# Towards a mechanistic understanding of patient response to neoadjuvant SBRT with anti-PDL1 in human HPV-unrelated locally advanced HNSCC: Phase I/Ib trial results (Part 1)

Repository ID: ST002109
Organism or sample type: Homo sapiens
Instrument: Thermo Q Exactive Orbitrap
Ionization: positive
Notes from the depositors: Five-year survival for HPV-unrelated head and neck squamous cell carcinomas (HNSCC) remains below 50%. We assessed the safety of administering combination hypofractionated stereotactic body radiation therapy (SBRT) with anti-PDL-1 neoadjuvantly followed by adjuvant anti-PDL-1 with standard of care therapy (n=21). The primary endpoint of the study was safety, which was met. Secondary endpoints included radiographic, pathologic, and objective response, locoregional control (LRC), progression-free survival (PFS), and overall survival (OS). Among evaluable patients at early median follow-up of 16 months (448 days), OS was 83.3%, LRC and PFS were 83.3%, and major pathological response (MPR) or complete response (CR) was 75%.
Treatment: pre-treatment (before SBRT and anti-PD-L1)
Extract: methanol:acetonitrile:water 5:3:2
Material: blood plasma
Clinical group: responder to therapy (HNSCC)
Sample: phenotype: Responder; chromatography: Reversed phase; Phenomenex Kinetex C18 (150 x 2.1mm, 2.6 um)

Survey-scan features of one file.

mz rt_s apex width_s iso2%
127.050 104 1.2e5 7 -
548.911 104 1.1e5 1 -
195.113 104 1.1e5 3 -
146.045 104 1.1e5 8 -
816.207 104 9.6e4 1 -
167.998 104 8.3e4 8 -
215.128 104 7.9e4 20 -
94.546 104 7.8e4 5 -
299.105 104 6.9e4 5 -
333.051 104 6.3e4 8 -
264.090 104 5.7e4 5 -
283.175 104 2.3e5 2 -
178.134 104 2.1e5 2 -
158.117 104 1.7e5 2 -
203.066 104 1.6e5 10 -
262.037 104 1.4e5 3 -
295.129 104 1.3e5 1 -
314.180 104 9.9e4 2 -
89.060 104 8.5e4 66 -
287.149 104 7.1e4 10 -
100.051 104 6.0e4 9 -
112.087 104 4.5e4 63 -
94.547 104 4.3e4 3 -
555.176 104 2.5e5 18 -
102.128 104 2.4e5 5 -
88.040 104 2.4e5 4 -
171.149 104 2.4e5 9 -
355.070 104 2.1e5 7 -
582.207 104 2.1e5 7 -
342.014 104 2.1e5 13 -
158.037 104 1.6e5 6 -
332.206 104 1.3e5 2 -
656.225 104 1.3e5 5 -
702.213 104 1.2e5 5 -
223.988 104 1.1e5 7 -
195.993 104 1.1e5 7 -
537.149 104 1.1e5 6 -
145.097 104 9.3e4 11 -
167.107 104 8.2e4 6 -
248.095 104 7.9e4 5 -
158.096 104 7.8e4 2 -
73.533 104 7.5e4 5 -
142.050 104 7.1e4 65 -
143.107 104 6.7e4 5 -
103.059 104 6.4e4 19 -
73.066 104 5.6e4 2 -
195.138 104 5.5e4 8 -
133.097 104 5.3e4 17 -
181.026 104 5.2e4 2 -
166.050 104 5.1e4 8 -
389.111 105 3.0e5 13 -
290.305 105 2.7e5 5 -
268.104 105 2.6e5 21 -
295.930 105 2.6e5 5 -
81.521 105 2.0e5 19 -
292.963 105 1.7e5 5 -
207.149 105 1.5e5 1 -
263.139 105 1.5e5 1 -
358.207 105 1.1e5 1 -
245.186 105 9.7e4 1 -
411.172 105 9.5e4 5 -
271.227 105 8.8e4 5 -
135.102 105 7.8e4 4 -
168.077 105 7.3e4 3 -
241.216 105 7.1e4 65 -
171.102 105 6.8e4 64 -
127.075 105 6.7e4 7 -
145.061 105 6.5e4 6 -
162.076 105 5.8e4 18 -
208.039 105 5.4e4 5 -
99.081 105 4.8e4 6 -
185.117 105 4.5e4 2 -
165.031 105 2.2e5 67 -
290.313 105 1.3e5 2 -
80.050 105 1.1e5 6 -
95.044 105 1.0e5 7 -
118.032 105 6.8e4 5 -
183.102 105 6.0e4 4 -
704.210 105 5.7e4 8 -
432.280 105 2.9e5 2 -
130.159 105 2.7e5 3 -
280.154 105 1.8e5 2 -
102.536 105 1.6e5 6 -
476.307 105 1.4e5 1 -
159.083 105 1.2e5 4 -
151.075 105 7.9e4 10 -
169.122 105 6.7e4 8 -
153.127 105 6.6e4 8 -
151.061 105 5.5e4 12 -
164.067 106 7.5e4 4 -
85.085 106 8.2e4 4 -
737.620 106 2.6e5 1 -
235.180 106 2.5e5 2 -
829.570 106 2.4e5 2 -
737.729 106 2.3e5 3 -
340.259 106 1.9e5 2 -
197.128 106 1.3e5 2 -
171.076 106 7.9e4 8 -
82.066 106 6.4e4 5 -
81.046 106 6.4e4 3 -
190.050 106 6.2e4 2 -
83.082 106 5.0e4 2 -
241.203 107 1.8e5 2 -
171.138 107 1.2e5 2 -
829.695 107 1.4e5 1 -
260.185 107 1.3e5 1 -
304.212 107 2.5e5 2 -
721.286 107 2.4e5 2 -
292.102 108 1.8e5 4 -
366.139 108 1.6e5 2 -
121.029 108 1.5e5 4 -
585.188 109 1.1e5 3 -
129.055 109 1.6e5 3 -
185.165 109 1.0e5 3 -
135.080 110 2.7e5 2 -
165.076 110 2.5e5 2 -
88.040 110 1.6e5 5 -
317.084 110 1.3e5 5 -
102.536 110 8.3e4 7 -
227.154 110 1.4e5 3 -
169.122 110 9.9e4 4 -
139.018 110 3.0e5 6 -
287.232 110 1.3e5 2 -
80.050 110 1.2e5 11 -
331.044 110 9.6e4 3 -
99.056 110 9.1e4 7 -
199.069 110 9.1e4 5 -
190.090 110 8.1e4 4 -
537.149 110 7.2e4 7 -
629.195 111 2.9e5 7 -
555.176 111 2.5e5 7 -
304.175 111 2.4e5 7 -
251.185 111 2.4e5 3 -
219.123 111 2.2e5 8 -
111.021 111 2.1e5 5 -
344.014 111 2.0e5 7 -
279.159 111 1.7e5 10 -
381.986 111 1.7e5 7 -
109.102 111 1.7e5 2 -
337.062 111 1.7e5 3 -
102.092 111 1.5e5 11 -
124.087 111 1.4e5 2 -
257.074 111 1.4e5 2 -
90.092 111 1.3e5 6 -
257.168 111 1.1e5 1 -
195.993 111 1.1e5 8 -
298.082 111 1.1e5 2 -
164.067 111 1.1e5 3 -
85.068 111 1.1e5 4 -
329.030 111 1.0e5 5 -
199.180 111 1.0e5 4 -
127.050 111 9.9e4 6 -
72.045 111 9.6e4 7 -
144.102 111 9.5e4 8 -
153.091 111 9.2e4 7 -
639.102 111 9.0e4 6 -
206.081 111 9.0e4 2 -
141.091 111 8.9e4 7 -
390.112 111 7.8e4 6 -
174.149 111 7.6e4 7 -
127.075 111 7.3e4 7 -
271.227 111 7.2e4 10 -
348.014 111 6.9e4 7 -
465.128 111 6.8e4 6 -
123.081 111 6.8e4 8 -
87.045 111 6.4e4 6 -
379.793 111 5.1e4 4 -
149.071 111 7.1e4 7 -
125.082 111 6.4e4 7 -
292.960 111 5.7e4 3 -
139.112 111 5.3e4 8 -
125.986 111 6.1e4 3 -
312.216 112 2.0e5 4 -
302.020 112 1.4e5 7 -
143.081 112 1.4e5 7 -
371.327 112 1.2e5 4 -
151.035 112 1.1e5 6 -
111.056 112 1.0e5 8 -
154.086 112 8.5e4 8 -
208.039 112 8.4e4 6 -
82.638 112 8.0e4 2 -
131.053 112 7.2e4 9 -
330.227 112 5.8e4 10 -
145.122 112 5.2e4 3 -
94.547 112 5.0e4 3 -
135.117 112 7.7e4 6 -
446.120 112 7.5e4 6 -
198.149 112 7.5e4 4 -
160.080 112 6.6e4 5 -
372.022 112 4.9e4 3 -
86.097 113 2.0e5 9 -
128.107 113 1.0e5 6 -
136.076 113 9.9e4 5 -
81.071 113 9.8e4 5 -
112.018 113 8.7e4 8 -
100.040 113 7.2e4 8 -
112.076 113 6.3e4 6 -
179.143 113 5.5e4 6 -
216.159 113 5.5e4 2 -
704.211 113 5.0e4 5 -
